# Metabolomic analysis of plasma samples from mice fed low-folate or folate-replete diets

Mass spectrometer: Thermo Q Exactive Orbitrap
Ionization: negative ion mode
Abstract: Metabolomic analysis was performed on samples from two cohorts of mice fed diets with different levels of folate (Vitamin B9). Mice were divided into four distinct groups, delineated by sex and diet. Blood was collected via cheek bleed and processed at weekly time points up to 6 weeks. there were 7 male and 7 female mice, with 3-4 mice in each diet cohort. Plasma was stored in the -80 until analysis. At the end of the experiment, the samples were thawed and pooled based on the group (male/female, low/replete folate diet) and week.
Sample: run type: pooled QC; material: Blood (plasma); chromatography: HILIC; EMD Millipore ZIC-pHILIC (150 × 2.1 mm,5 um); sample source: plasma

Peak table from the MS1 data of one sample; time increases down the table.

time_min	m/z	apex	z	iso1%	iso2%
2.14	145.124	2.7e4	-	-	-
2.16	285.208	8.0e4	-	-	-
2.16	159.103	6.3e4	-	-	-
2.16	173.119	6.0e4	-	-	-
2.16	196.098	3.1e4	-	-	-
2.16	192.912	2.9e4	-	-	-
2.18	141.092	1.2e5	-	-	-
2.18	378.243	1.2e5	-	-	-
2.18	237.187	9.9e4	-	-	-
2.18	303.128	9.3e4	-	-	-
2.18	419.012	7.8e4	-	-	-
2.18	319.123	7.4e4	-	-	-
2.18	377.271	6.8e4	-	-	-
2.18	264.034	6.4e4	-	-	-
2.18	282.045	6.0e4	-	-	-
2.18	249.186	5.8e4	-	-	-
2.18	258.172	4.2e4	-	-	-
2.18	263.151	4.1e4	-	-	-
2.18	145.087	3.8e4	-	-	-
2.18	225.077	3.6e4	-	-	-
2.18	227.130	3.4e4	-	-	-
2.18	184.098	3.2e4	-	-	-
2.18	193.087	2.4e4	-	-	-
2.18	189.132	2.3e4	-	-	-
2.18	170.029	2.1e4	-	-	-
2.18	197.119	2.0e4	-	-	-
2.20	185.028	1.3e5	-	-	-
2.20	167.021	1.3e5	-	-	-
2.20	269.176	1.2e5	-	-	-
2.20	207.013	1.1e5	-	-	-
2.20	267.124	1.0e5	-	-	-
2.20	240.125	9.1e4	-	-	-
2.20	125.900	9.0e4	-	-	-
2.20	255.161	9.0e4	-	-	-
2.20	267.161	8.2e4	-	-	-
2.20	183.103	7.2e4	-	-	-
2.20	179.035	7.1e4	-	-	-
2.20	293.107	7.0e4	-	-	-
2.20	149.061	6.5e4	-	-	-
2.20	256.156	6.0e4	-	-	-
